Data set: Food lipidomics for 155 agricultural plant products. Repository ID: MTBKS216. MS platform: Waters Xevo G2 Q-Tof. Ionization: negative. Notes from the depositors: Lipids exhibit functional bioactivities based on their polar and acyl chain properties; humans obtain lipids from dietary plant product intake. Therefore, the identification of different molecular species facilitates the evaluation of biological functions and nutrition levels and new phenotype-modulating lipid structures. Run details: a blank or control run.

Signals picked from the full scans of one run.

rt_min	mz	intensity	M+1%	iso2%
0.06	166.906	1.9e2	-	-
0.06	132.866	5.2e2	-	-
0.07	182.924	4.5e2	-	-
0.07	276.739	2.3e2	-	-
0.07	119.023	2.2e2	-	-
0.07	144.883	5.5e2	-	-
0.07	109.041	4.2e2	-	-
0.07	106.040	2.2e2	-	-
0.07	182.835	1.2e2	-	-
0.08	116.027	1.4e2	-	-
0.09	109.037	5.0e2	-	-
0.09	174.957	1.8e2	-	-
0.09	243.898	1.5e2	-	-
0.09	341.041	3.1e2	-	-
0.09	256.956	2.3e2	-	-
0.09	160.053	2.2e2	-	-
0.09	261.892	2.1e2	-	-
0.09	149.914	2.8e2	-	-
0.09	123.057	2.0e2	-	-
0.09	124.888	1.4e2	-	-
0.10	216.877	3.1e2	-	-
0.10	170.883	4.1e2	-	-
0.11	109.043	2.0e2	-	-
0.11	144.056	1.3e2	-	-
0.12	185.864	1.9e2	-	-
0.12	241.898	2.4e2	-	-
0.12	299.007	1.4e2	-	-
0.13	180.971	3.1e2	-	-
0.13	107.027	2.2e2	-	-
0.13	180.923	3.3e2	-	-
0.13	124.892	1.8e2	-	-
0.14	182.836	5.2e2	-	-
0.14	178.977	4.4e2	-	-
0.14	184.945	3.4e2	-	-
0.15	278.735	2.8e2	-	-
0.15	146.965	1.6e2	-	-
0.15	132.865	4.2e2	-	-
0.16	253.000	4.2e2	-	-
0.16	191.018	2.9e2	-	-
0.16	148.050	2.3e2	-	-
0.17	182.954	3.0e2	-	-
0.17	136.047	1.4e2	-	-
0.17	106.037	2.6e2	-	-
0.17	122.893	4.2e2	-	-
0.18	130.037	1.2e2	-	-
0.18	182.921	4.4e2	-	-
0.18	241.904	3.5e2	-	-
0.18	295.041	2.1e2	-	-
0.19	143.863	4.2e2	-	-
0.19	123.056	1.4e2	-	-
0.19	324.721	1.9e2	-	-
0.19	256.959	1.3e2	-	-
0.19	318.719	2.0e2	-	-
0.19	107.022	1.8e2	-	-
0.19	125.872	1.2e2	-	-
0.20	132.018	3.0e2	-	-
0.20	195.907	5.2e2	-	-
0.20	180.922	4.9e2	-	-
0.20	176.905	1.4e2	-	-
0.21	144.019	1.4e2	-	-
0.21	216.878	4.0e2	-	-
0.21	243.900	1.4e2	-	-
0.22	322.712	4.8e2	-	-
0.22	102.951	1.7e2	-	-
0.22	124.885	1.3e2	-	-
0.22	143.863	5.1e2	-	-
0.22	142.882	2.5e2	-	-
0.23	134.869	4.4e2	-	-
0.23	182.922	3.9e2	-	-
0.23	132.866	3.1e2	-	-
0.24	134.862	2.4e2	-	-
0.24	141.017	2.1e2	-	-
0.24	173.046	1.6e2	-	-
0.25	106.039	3.4e2	-	-
0.25	107.024	2.1e2	-	-
0.25	137.040	1.4e2	-	-
0.25	144.878	5.5e2	-	-
0.26	102.946	5.2e2	-	-
0.26	320.716	4.4e2	-	-
0.26	125.899	2.7e2	-	-
0.26	130.038	2.0e2	-	-
0.27	222.796	1.7e2	-	-
0.27	324.715	4.4e2	-	-
0.27	180.984	3.8e2	-	-
0.27	174.003	2.5e2	-	-
0.27	169.874	2.0e2	-	-
0.27	167.878	1.9e2	-	-
0.28	168.001	5.4e2	-	-
0.28	182.835	1.8e2	-	-
0.28	318.718	2.6e2	-	-
0.30	146.037	1.4e2	-	-
0.31	164.836	4.5e2	-	-
0.32	162.839	4.6e2	-	-
0.32	320.716	4.4e2	-	-
0.32	322.716	4.1e2	-	-
0.32	221.843	4.6e2	-	-
0.32	133.042	2.0e2	-	-
0.32	121.030	1.7e2	-	-
0.32	165.907	1.7e2	-	-
0.33	206.976	2.7e2	-	-
0.33	178.913	1.9e2	-	-
0.34	205.936	3.4e2	-	-
0.34	122.893	3.8e2	-	-
0.34	324.712	2.0e2	-	-
0.35	142.884	3.3e2	-	-
0.35	137.007	2.4e2	-	-
0.35	121.040	2.0e2	-	-
0.35	216.879	1.9e2	-	-
0.35	122.033	1.8e2	-	-
0.36	256.956	4.0e2	-	-
0.36	144.879	3.5e2	-	-
0.36	182.952	2.4e2	-	-
0.36	191.851	2.0e2	-	-
0.37	109.040	5.1e2	-	-
0.37	178.975	3.9e2	-	-
0.37	170.878	5.0e2	-	-
0.37	107.025	2.0e2	-	-
0.37	276.736	1.5e2	-	-
0.38	146.968	3.4e2	-	-
0.38	122.895	2.4e2	-	-
0.38	313.051	1.8e2	-	-
0.39	116.025	2.1e2	-	-
0.39	149.913	3.9e2	-	-
0.39	191.857	1.3e2	-	-
0.39	195.903	4.1e2	-	-
0.39	252.993	2.0e2	-	-
0.41	136.863	4.2e2	-	-
0.41	190.930	1.4e2	-	-
0.41	102.949	4.4e2	-	-
0.41	241.900	2.5e2	-	-
0.41	276.742	2.1e2	-	-
0.41	106.043	1.4e2	-	-
0.42	178.978	5.1e2	-	-
0.42	230.767	2.3e2	-	-
0.42	228.981	1.3e2	-	-
0.43	253.000	3.0e2	-	-
0.43	184.950	4.0e2	-	-
0.43	144.882	2.7e2	-	-
0.44	182.920	5.3e2	-	-
0.46	320.715	2.9e2	-	-
0.46	182.955	3.5e2	-	-
0.47	210.951	4.9e2	-	-
0.47	170.886	4.1e2	-	-
0.47	184.952	2.3e2	-	-
0.47	165.907	1.7e2	-	-
0.47	195.810	4.2e2	-	-
0.48	106.040	4.2e2	-	-
0.48	107.025	2.6e2	-	-
0.48	142.880	4.3e2	-	-
0.49	132.865	4.7e2	-	-
0.49	121.042	2.9e2	-	-
0.49	166.907	1.7e2	-	-
0.49	109.041	5.1e2	-	-
0.49	180.927	4.2e2	-	-
0.49	206.975	3.8e2	-	-
0.49	142.042	1.4e2	-	-
0.49	143.867	4.2e2	-	-
0.51	239.068	1.9e2	-	-
0.52	199.805	3.2e2	-	-
0.52	149.911	1.8e2	-	-
0.52	174.962	1.2e2	-	-
0.52	122.037	2.4e2	-	-
0.52	144.874	1.6e2	-	-
0.52	164.836	3.2e2	-	-
0.52	206.970	2.4e2	-	-
0.53	256.955	5.0e2	-	-
0.53	322.716	4.3e2	-	-
0.53	216.878	4.8e2	-	-
0.53	219.837	3.7e2	-	-
0.54	132.866	5.6e2	-	-
0.54	134.867	4.8e2	-	-
0.54	182.952	3.5e2	-	-
0.54	341.054	2.8e2	-	-
0.54	219.850	3.5e2	-	-
0.54	107.023	1.7e2	-	-
0.54	257.822	2.3e2	-	-
0.55	191.856	3.2e2	-	-
0.55	122.896	3.3e2	-	-
0.55	180.926	2.7e2	-	-
0.55	239.070	2.4e2	-	-
0.56	324.713	5.0e2	-	-
0.56	303.942	2.3e2	-	-
0.56	187.909	1.2e2	-	-
0.56	195.907	4.5e2	-	-
0.56	144.886	3.4e2	-	-
0.57	261.894	2.2e2	-	-
0.57	318.720	1.3e2	-	-
0.57	182.922	4.3e2	-	-
0.57	107.025	4.0e2	-	-
0.57	221.839	3.1e2	-	-
0.58	134.867	5.2e2	-	-
0.58	295.044	1.3e2	-	-
0.59	180.923	4.5e2	-	-
0.60	256.957	1.9e2	-	-
0.60	263.888	2.0e2	-	-
0.60	121.039	3.8e2	-	-
0.60	136.863	2.7e2	-	-
0.60	166.911	1.6e2	-	-
0.61	320.721	2.9e2	-	-
0.62	324.705	5.5e2	-	-
0.62	165.909	3.5e2	-	-
0.62	132.874	2.0e2	-	-
0.62	322.711	2.9e2	-	-
0.62	313.053	1.7e2	-	-
0.63	182.952	3.3e2	-	-
0.63	102.949	2.3e2	-	-
0.63	124.893	1.4e2	-	-
0.64	144.885	3.7e2	-	-
0.64	199.805	2.5e2	-	-
0.64	252.995	2.0e2	-	-
0.64	123.058	2.3e2	-	-
0.65	261.887	1.8e2	-	-
0.65	124.889	2.6e2	-	-
0.65	180.925	3.5e2	-	-
0.66	164.834	3.4e2	-	-
0.66	167.877	2.7e2	-	-
0.66	299.005	3.2e2	-	-
0.67	149.914	1.4e2	-	-
0.67	146.881	2.5e2	-	-
0.67	341.053	3.5e2	-	-
0.68	257.826	1.6e2	-	-
0.69	252.998	1.3e2	-	-
0.69	142.885	3.0e2	-	-
0.70	320.720	3.7e2	-	-
0.70	324.717	2.7e2	-	-
0.70	195.903	3.9e2	-	-
0.70	124.896	2.5e2	-	-
0.70	130.042	2.0e2	-	-
0.70	191.020	1.8e2	-	-
0.70	182.840	2.0e2	-	-
0.71	243.900	3.2e2	-	-
0.72	191.854	4.2e2	-	-
0.72	195.814	3.4e2	-	-
0.72	182.920	4.0e2	-	-
0.72	142.882	2.5e2	-	-
0.72	221.840	5.3e2	-	-
0.72	109.041	5.2e2	-	-
0.72	182.956	2.8e2	-	-
0.72	216.875	2.5e2	-	-
0.74	203.945	2.2e2	-	-
0.74	142.038	1.6e2	-	-
0.74	253.003	4.0e2	-	-
0.74	121.038	3.1e2	-	-
0.74	160.053	2.0e2	-	-
0.74	341.047	5.2e2	-	-
0.74	122.892	5.1e2	-	-
0.74	146.939	3.8e2	-	-
0.74	119.021	2.3e2	-	-
0.75	149.910	1.9e2	-	-
0.76	180.925	4.2e2	-	-
0.76	170.885	4.2e2	-	-
0.76	110.041	1.6e2	-	-
0.77	216.883	1.7e2	-	-
0.77	199.808	1.6e2	-	-
0.77	320.720	3.1e2	-	-
0.77	142.878	3.6e2	-	-
0.77	107.025	3.2e2	-	-
0.78	102.948	2.1e2	-	-
0.78	257.828	1.5e2	-	-
0.79	182.955	2.7e2	-	-
0.79	170.883	2.2e2	-	-
0.79	134.868	5.4e2	-	-
0.79	195.817	2.9e2	-	-
0.79	106.040	1.7e2	-	-
0.79	255.825	2.6e2	-	-
0.80	293.173	2.1e2	-	-
0.80	121.043	1.3e2	-	-
0.80	305.939	1.4e2	-	-
0.81	430.623	2.1e2	-	-
0.82	102.945	3.4e2	-	-
0.82	132.862	2.5e2	-	-
0.82	146.937	3.3e2	-	-
0.82	142.885	3.2e2	-	-
0.82	178.982	2.9e2	-	-
0.82	324.709	1.9e2	-	-
0.82	124.890	1.3e2	-	-
0.82	299.004	5.4e2	-	-
0.82	134.037	1.8e2	-	-
0.82	276.740	1.3e2	-	-
0.83	219.846	5.5e2	-	-
0.83	206.975	5.3e2	-	-
0.83	145.862	1.5e2	-	-
0.83	252.989	1.4e2	-	-
0.83	178.978	4.7e2	-	-
0.83	318.719	2.2e2	-	-
0.84	133.039	2.1e2	-	-
0.84	221.840	2.7e2	-	-
0.84	197.811	2.0e2	-	-
0.84	107.023	1.4e2	-	-
0.84	170.869	2.6e2	-	-
0.85	116.023	2.4e2	-	-
0.85	122.895	4.2e2	-	-
0.85	216.875	2.0e2	-	-
0.86	136.864	1.7e2	-	-
0.86	182.917	1.6e2	-	-
0.87	180.927	5.0e2	-	-
0.87	142.887	3.7e2	-	-
0.88	195.910	2.4e2	-	-
0.88	305.940	2.0e2	-	-
0.88	146.936	2.0e2	-	-
0.88	221.844	4.6e2	-	-
0.88	195.813	3.1e2	-	-
0.88	132.866	3.1e2	-	-
0.89	215.881	1.7e2	-	-
0.90	116.024	4.6e2	-	-
0.90	195.902	2.9e2	-	-
0.90	261.899	2.0e2	-	-
0.90	276.740	1.6e2	-	-
0.90	134.865	5.0e2	-	-
0.90	341.052	4.6e2	-	-
0.90	170.883	2.7e2	-	-
0.90	134.039	2.4e2	-	-
0.90	102.946	2.4e2	-	-
0.90	265.148	2.1e2	-	-
0.91	219.845	5.3e2	-	-
0.91	180.922	5.1e2	-	-
0.91	182.918	4.4e2	-	-
0.91	195.810	2.4e2	-	-
0.91	137.014	1.4e2	-	-
0.92	164.838	5.3e2	-	-
0.92	206.972	3.9e2	-	-
0.92	106.040	2.7e2	-	-
0.92	185.877	2.6e2	-	-
0.92	214.881	5.4e2	-	-
0.92	278.739	2.4e2	-	-
0.92	339.917	2.3e2	-	-
0.92	122.894	4.7e2	-	-
0.92	137.007	2.7e2	-	-
0.93	257.824	1.5e2	-	-
0.93	265.151	2.3e2	-	-
0.93	299.205	1.6e2	-	-
0.94	146.943	1.9e2	-	-
0.94	136.056	1.5e2	-	-
0.95	170.884	3.6e2	-	-
0.95	182.920	3.6e2	-	-
0.95	295.042	2.6e2	-	-
0.96	252.996	2.0e2	-	-
0.96	107.023	1.9e2	-	-
0.96	182.836	1.4e2	-	-
0.97	102.948	1.9e2	-	-
0.97	265.142	3.0e2	-	-
0.97	195.812	2.2e2	-	-
0.97	144.876	4.0e2	-	-
0.97	142.881	2.5e2	-	-
0.97	318.716	2.2e2	-	-
0.97	184.919	1.5e2	-	-
0.98	182.918	2.0e2	-	-
0.99	221.842	5.0e2	-	-
0.99	276.744	1.5e2	-	-
0.99	136.864	1.9e2	-	-
1.00	184.950	3.7e2	-	-
1.00	341.047	1.9e2	-	-
1.00	124.049	1.5e2	-	-
1.00	320.720	3.0e2	-	-
1.00	106.039	1.3e2	-	-
1.01	142.877	2.2e2	-	-
1.02	180.923	3.2e2	-	-
1.02	102.950	2.6e2	-	-
1.02	170.883	5.4e2	-	-
1.02	199.804	3.8e2	-	-
1.02	146.934	3.6e2	-	-
1.03	320.711	4.9e2	-	-
1.03	322.715	3.3e2	-	-
1.03	256.954	2.4e2	-	-
1.03	132.864	1.5e2	-	-
1.03	144.884	2.0e2	-	-
1.03	149.915	2.7e2	-	-
1.04	216.877	5.3e2	-	-
1.04	146.938	3.2e2	-	-
1.04	260.926	2.5e2	-	-
1.04	142.884	1.5e2	-	-
1.04	134.866	4.0e2	-	-
1.04	107.023	2.2e2	-	-
1.05	191.016	1.4e2	-	-
1.05	149.911	3.8e2	-	-
1.05	243.902	3.5e2	-	-
1.06	320.719	5.3e2	-	-
1.07	107.027	1.8e2	-	-
1.07	102.946	1.5e2	-	-
1.07	195.906	5.6e2	-	-
1.07	341.049	3.6e2	-	-
1.08	178.975	3.2e2	-	-
1.08	255.823	2.5e2	-	-
1.08	130.040	2.3e2	-	-
1.09	102.948	4.9e2	-	-
1.09	197.807	4.3e2	-	-
1.09	195.910	4.3e2	-	-
1.09	180.926	4.7e2	-	-
1.09	149.913	2.3e2	-	-
1.10	195.811	3.9e2	-	-
1.10	148.051	2.1e2	-	-
1.10	133.039	2.0e2	-	-
1.10	123.057	1.7e2	-	-
1.11	142.884	2.2e2	-	-
1.11	257.817	1.4e2	-	-
1.12	299.202	2.3e2	-	-
1.12	142.040	1.4e2	-	-
1.12	322.715	4.1e2	-	-
1.12	182.921	2.6e2	-	-
1.12	186.856	1.2e2	-	-
